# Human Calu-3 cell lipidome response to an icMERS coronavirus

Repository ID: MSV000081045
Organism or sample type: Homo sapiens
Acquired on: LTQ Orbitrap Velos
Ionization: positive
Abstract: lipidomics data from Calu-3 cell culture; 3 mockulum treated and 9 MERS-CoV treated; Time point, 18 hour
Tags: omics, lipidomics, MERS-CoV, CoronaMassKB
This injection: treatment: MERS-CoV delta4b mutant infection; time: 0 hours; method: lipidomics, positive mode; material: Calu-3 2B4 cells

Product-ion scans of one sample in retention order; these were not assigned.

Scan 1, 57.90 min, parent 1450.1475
747.763:100 746.802:77 748.824:70 364.304:12 744.967:11 706.801:8 929.929:6 607.676:4 969.128:4 604.682:4 720.824:4 870.839:3 702.756:3 704.772:3 718.886:2 925.732:2 970.093:2 563.673:2

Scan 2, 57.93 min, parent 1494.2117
747.695:100 746.672:86 761.718:17 748.688:15 760.670:12 930.738:10 929.801:7 1434.156:6 931.808:2 831.779:2 762.730:2 832.809:2 1435.227:1 871.765:1

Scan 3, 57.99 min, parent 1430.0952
728.653:100 702.663:57 390.294:41 950.975:36 364.267:24 339.309:18 587.676:15 727.802:10 561.575:10 702.051:6 710.762:5 684.704:4 950.113:4 726.651:4 462.387:3 725.719:3 392.384:2 729.263:2

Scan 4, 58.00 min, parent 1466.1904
720.716:100 746.718:96 747.723:70 721.702:56 760.698:19 734.699:14 761.814:11 903.812:9 735.719:9 929.817:9 1408.239:8 904.859:6 930.873:5 719.832:5 1407.266:4 748.790:4 844.862:3 722.627:2

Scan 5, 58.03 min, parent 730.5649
391.308:100 390.315:67 392.280:58 712.633:27 340.286:21 339.284:14 341.297:13 711.644:6 561.560:2 183.984:2 589.652:1 293.344:1 292.253:1

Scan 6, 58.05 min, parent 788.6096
183.955:100 184.953:15 603.554:14 185.994:3 690.640:2 744.560:1 729.606:1 745.602:1

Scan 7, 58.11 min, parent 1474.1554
772.787:100 746.765:69 911.788:51 994.898:50 1113.871:16 744.870:15 995.812:14 683.533:12 910.493:12 718.705:10 770.863:9 728.947:9 359.317:9 1415.179:9 849.357:4 771.812:4 1134.940:4 730.684:4

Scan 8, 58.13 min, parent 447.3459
289.086:100 141.063:74 307.176:34 85.038:23 99.023:17 148.931:7 429.457:4 431.151:3 287.717:2 83.114:2 430.386:2 293.270:1 139.897:1 286.724:1 166.957:1 306.152:1

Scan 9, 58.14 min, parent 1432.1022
728.718:100 729.744:81 704.661:61 563.666:58 390.341:57 703.674:56 730.678:46 951.949:33 702.522:33 391.290:33 339.343:29 364.322:24 953.021:24 588.757:24 587.742:18 365.362:18 392.358:11 950.992:9

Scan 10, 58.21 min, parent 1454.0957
184.073:100 339.289:27 361.273:24 392.287:7 125.000:7 95.085:5 294.319:5 185.078:4 121.100:4 390.283:4 422.135:4 636.823:4 96.011:3

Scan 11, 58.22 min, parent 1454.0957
752.691:100 702.620:36 392.328:34 974.855:15 952.869:15 364.290:12 611.627:11 751.999:11 361.291:8 561.643:7 734.704:5 339.300:4 750.895:3 720.801:2 484.344:2 684.823:2 1313.253:1 1003.013:1

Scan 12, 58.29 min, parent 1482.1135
720.700:100 762.734:69 747.683:61 746.808:58 735.704:56 761.737:45 748.746:43 721.752:41 734.804:39 760.734:21 736.700:20 749.835:18 722.835:15 1423.247:15 918.879:9 945.786:8 776.675:7 919.871:6

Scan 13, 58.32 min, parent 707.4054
351.395:100 690.314:54 322.033:34 333.350:27 184.033:21 566.677:14 565.725:6 609.627:6 564.723:5 587.647:5 583.627:5 688.788:4 561.716:3 237.217:2 371.179:1 687.709:1 151.125:1 277.328:1

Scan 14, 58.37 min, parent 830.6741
771.638:100 184.068:98 631.768:96 645.705:83 689.802:32 787.649:26 812.898:19 772.803:17 647.874:15 630.747:15 470.383:12 445.240:9 446.470:9 629.714:7 742.849:6 444.390:6 729.789:5 605.721:5

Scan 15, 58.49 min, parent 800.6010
184.073:100 757.515:13 164.008:13 659.538:11 120.966:9 489.238:7 307.300:5 185.077:3 637.556:3 125.000:3 186.078:2 145.998:2 677.548:2 445.270:2 95.085:1 414.275:1 121.101:1

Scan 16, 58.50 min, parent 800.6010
757.632:100 184.025:28 659.676:15 677.679:9 414.360:9 507.358:4 489.371:3 758.402:3 185.025:2 186.009:2 637.672:2 741.611:1 409.344:1 658.740:1

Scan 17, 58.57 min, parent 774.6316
184.019:100 731.659:45 185.009:18 633.631:9 651.661:4 186.065:4 414.328:3 481.353:2 463.328:1

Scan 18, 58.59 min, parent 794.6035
184.073:100 735.530:39 794.605:14 589.555:12 146.982:8 611.538:8 653.549:4 734.518:2 125.000:2 526.331:1

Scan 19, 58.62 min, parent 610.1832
355.070:100 221.084:30 285.010:21 281.051:19 400.985:14 299.062:14 149.045:14 415.037:11 266.999:10 239.095:10 418.995:5 147.066:4 344.977:4 326.966:3 489.056:2 225.043:2 167.056:1 339.039:1

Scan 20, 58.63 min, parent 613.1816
357.068:100 358.068:86 356.071:80 355.070:45 221.084:44 149.045:32 285.010:26 222.085:25 286.010:24 287.007:23 223.081:20 281.051:19 403.983:19 282.052:18 283.048:18 402.983:17 299.062:15 288.007:14

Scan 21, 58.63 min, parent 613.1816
357.087:100 358.087:93 356.092:76 355.096:45 580.139:12 596.061:10 374.153:6 221.070:5 373.136:4 372.139:4 222.082:4 283.069:4 281.082:4 282.109:4 594.878:3 269.070:3 223.052:3 371.253:2

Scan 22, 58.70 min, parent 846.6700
788.712:100 787.663:49 661.693:45 705.767:18 184.055:15 786.900:10 660.731:5 828.832:4 662.664:3 663.804:3 659.673:3 723.670:2 309.363:2 544.459:1 536.461:1 504.569:1 748.682:1

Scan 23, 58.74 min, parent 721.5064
184.033:100 185.009:20 581.650:20 663.484:16 580.606:13 186.033:4 483.480:2 598.793:2 607.603:1

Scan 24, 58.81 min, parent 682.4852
665.694:100 311.375:41 558.526:33 663.857:25 674.636:24 664.800:21 398.392:19 537.612:19 584.642:18 647.607:17 255.283:17 567.458:16 441.280:15 578.570:13 646.823:12 544.479:11 638.650:11 666.314:11

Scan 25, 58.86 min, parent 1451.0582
746.953:100 607.944:88 762.912:66 747.745:65 606.760:52 1392.066:50 788.605:34 704.724:34 1021.922:34 691.673:33 748.825:31 789.522:29 1433.973:27 563.663:26 720.850:26 854.750:24 341.677:22 778.857:22

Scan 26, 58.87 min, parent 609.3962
355.070:100 497.272:71 553.336:47 496.269:38 221.084:23 281.051:13 609.396:11 299.062:11 552.332:10 149.045:10 285.009:9 415.036:9 441.208:8 400.985:8 239.095:4 440.205:4 327.059:4 147.065:3

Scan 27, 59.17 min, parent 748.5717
607.624:100 183.996:44 606.647:14 184.972:10 605.663:9 185.993:2 364.280:1

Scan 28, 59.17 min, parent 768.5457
627.532:100 605.551:92 164.008:88 120.966:46 184.074:35 709.515:30 725.510:20 146.982:18 563.541:17 441.238:9 585.523:8 768.554:6 250.253:5 145.998:4 443.254:4 341.306:4 645.544:4 265.252:4

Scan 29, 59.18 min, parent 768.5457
725.555:100 709.615:74 627.620:63 708.833:6 645.647:5 407.375:5 588.658:4 605.627:4 406.431:4 163.931:4 184.003:3 585.615:2 606.664:2 563.734:2 379.327:2 408.367:2 670.576:2 484.344:2

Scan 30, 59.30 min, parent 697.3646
323.294:100 680.260:66 340.003:29 305.299:20 678.584:3 209.138:1 223.230:1

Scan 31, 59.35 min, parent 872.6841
814.831:100 687.744:93 731.713:85 309.292:63 813.783:51 854.896:33 771.679:26 790.788:23 812.765:21 184.033:18 732.335:11 661.836:10 673.680:9 464.477:9 310.079:8 780.525:6 792.022:6 809.844:6

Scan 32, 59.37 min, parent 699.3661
323.354:100 682.426:94 305.345:28 342.102:27 681.570:24 340.159:17 341.198:10 680.188:7 209.170:4 601.958:2 591.803:2 166.158:1 678.979:1

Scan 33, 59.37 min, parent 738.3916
695.498:100 164.008:50 575.540:22 120.966:17 597.522:16 184.073:16 294.315:14 295.319:13 293.284:10 441.237:9 145.998:6 185.077:6 186.078:5 427.221:3 400.259:3 307.300:3 146.982:3 135.117:2

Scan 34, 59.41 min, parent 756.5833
393.319:100 392.330:74 394.310:52 697.600:45 364.298:39 738.648:29 365.285:28 615.646:27 363.314:19 737.648:5 366.277:5 391.401:4 696.665:2 573.665:2 294.323:2 614.688:2 551.692:1 390.371:1

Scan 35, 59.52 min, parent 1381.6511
816.092:100 1199.130:86 815.244:77 1195.190:61 788.877:48 1015.134:46 595.215:37 1175.906:29 783.758:13

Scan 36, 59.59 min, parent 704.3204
184.073:100 704.324:59 340.292:13 341.299:6 185.077:6 339.295:4 511.440:4 229.881:4 199.902:4 92.877:3 345.116:3 235.061:3

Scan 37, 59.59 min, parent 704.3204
563.594:100 365.280:92 183.998:81 364.346:61 686.689:34 366.367:32 685.688:24 339.409:22 340.327:21 341.396:12 378.315:8 185.044:8 392.359:6 646.748:6 391.353:5 393.398:5 667.898:4 314.019:4

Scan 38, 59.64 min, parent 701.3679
684.606:100 683.732:66 324.342:23 583.734:21 364.347:17 362.372:16 341.117:14 681.736:14 267.145:12 645.585:12 325.384:12 431.464:12 682.902:11 538.807:11 446.806:11 664.783:10 671.270:9 184.086:9

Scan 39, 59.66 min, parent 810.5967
146.982:100 627.532:74 605.551:53 184.074:34 751.524:19 810.601:6 467.254:6 265.253:3 95.085:2 469.268:2 109.101:1 125.000:1 504.347:1 97.101:1 506.359:1

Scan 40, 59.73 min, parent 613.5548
557.487:100 595.647:43 307.324:40 357.176:30 358.085:27 356.092:26 596.478:14 311.292:11 501.528:11 355.174:11 594.681:9 279.314:6 555.513:6 359.167:5 269.169:5 262.196:5 577.692:4 305.317:4

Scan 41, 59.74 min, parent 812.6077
628.535:100 184.074:98 146.982:93 752.528:61 606.554:43 207.998:24 629.540:23 627.532:19 753.533:17 605.551:13 607.558:11 812.613:11 147.985:5 185.077:5 751.523:4 468.258:2 467.255:2 120.966:2

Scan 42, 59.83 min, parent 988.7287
825.795:100 929.983:63 970.680:61 788.956:51 810.763:51 836.791:50 826.933:49 824.920:44 835.763:41 927.054:40 646.496:39 628.565:38 689.662:38 337.411:31 913.279:28 552.565:27 768.756:27 616.516:24

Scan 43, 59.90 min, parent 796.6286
655.628:100 183.986:28 736.613:12 737.587:8 615.694:3 369.335:2 528.394:1 752.630:1 796.635:1

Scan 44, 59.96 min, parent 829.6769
183.979:100 811.734:40 630.650:12 667.723:7 786.652:6 770.619:5 644.723:4 309.307:4 310.313:4 769.658:3 688.622:2 629.677:2 812.529:2 628.696:1 666.900:1 705.740:1 785.788:1

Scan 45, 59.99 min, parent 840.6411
655.689:100 184.023:97 781.703:14 753.667:5 782.765:4 633.806:4 717.698:4 207.997:3 742.798:3 780.707:2 657.650:2 641.817:2 185.081:2 822.705:2 653.704:1 699.769:1 656.779:1 550.604:1

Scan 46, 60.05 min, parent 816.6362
183.971:100 631.636:34 184.980:28 757.644:15 185.986:9 773.742:7 693.618:4 605.663:3 798.871:3 675.707:3 718.695:3 799.805:2 662.724:1 369.277:1 505.363:1

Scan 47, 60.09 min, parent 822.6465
681.726:100 184.037:30 763.721:17 762.736:9 639.733:2 395.476:2

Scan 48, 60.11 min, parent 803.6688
184.005:100 759.659:61 760.675:39 785.773:19 679.686:9 661.668:8 662.641:7 414.259:5 604.756:5 641.705:5 184.954:4 680.665:4 509.336:3 386.341:2 640.768:2 415.414:1 784.687:1 744.633:1

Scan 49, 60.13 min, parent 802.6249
759.637:100 184.007:63 661.666:19 640.724:12 603.635:11 758.703:11 679.683:9 414.307:6 617.633:4 760.571:4 509.362:3 784.786:3 639.721:3 678.685:2 185.073:2 742.714:2 660.777:2 491.339:1

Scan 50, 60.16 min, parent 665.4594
609.397:100 553.335:62 552.332:33 608.394:27 497.272:5 551.328:3 496.269:3 607.400:2 309.279:2 311.297:1 659.670:1

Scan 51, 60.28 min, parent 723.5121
184.073:100 185.077:30 146.982:28 186.078:17 577.571:5 599.488:4 577.495:3 187.082:2 125.000:2 340.004:2 95.086:1 111.117:1 616.167:1 407.072:1 434.198:1 327.174:1 351.732:1 104.106:1

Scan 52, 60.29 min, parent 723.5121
599.618:100 577.701:56 183.999:43 705.467:24 706.581:24 185.044:11 186.051:8 625.773:7 664.686:7 679.764:4 663.604:4 603.750:3 365.358:3 665.809:3 600.230:3 482.358:3 294.350:2 349.412:2

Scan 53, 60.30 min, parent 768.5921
184.073:100 709.514:67 146.982:36 563.540:35 627.530:24 379.320:21 585.523:18 363.289:15 605.550:15 164.008:14 341.305:10 120.966:8 670.474:7 768.586:7 391.321:6 95.085:6 337.274:5 406.307:4

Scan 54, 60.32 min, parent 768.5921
709.596:100 627.580:70 390.270:15 406.329:13 725.577:10 750.611:7 183.975:5 378.266:5 432.383:4 708.587:4 379.406:4 670.569:4 363.310:4 364.302:3 605.673:2 563.613:2 585.641:2 613.722:2

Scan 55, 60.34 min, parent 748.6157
184.007:100 607.678:67 185.012:21 364.280:14 606.729:9 186.019:8 605.666:7 563.659:6 730.729:5 385.365:5 705.576:3 729.964:1 579.674:1 690.676:1

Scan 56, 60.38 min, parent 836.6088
777.678:100 653.711:19 651.655:18 184.043:4 695.728:2 778.675:1

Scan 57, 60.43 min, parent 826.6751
184.073:100 185.077:11 685.553:10 783.534:8 222.014:6 487.219:4 186.078:4 120.966:4 627.535:3 164.008:3 335.332:3 643.585:3 605.546:3 125.000:2 124.037:2 767.570:1 341.305:1 145.998:1

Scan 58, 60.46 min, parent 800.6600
184.004:100 184.973:17 659.681:14 757.675:8 782.761:6 740.630:4 741.637:3 186.052:3 615.773:2 781.774:2 658.696:1 742.730:1 657.783:1 677.666:1 756.891:1

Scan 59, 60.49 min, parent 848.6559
848.659:100 184.073:13

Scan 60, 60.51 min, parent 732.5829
184.073:100 368.324:67 369.327:48 367.321:37 340.293:27 339.289:17 341.296:16 365.265:11 364.262:8 366.267:5 393.296:5 394.299:3 392.293:3 714.572:2 267.288:2 266.284:2 314.278:2 294.289:1
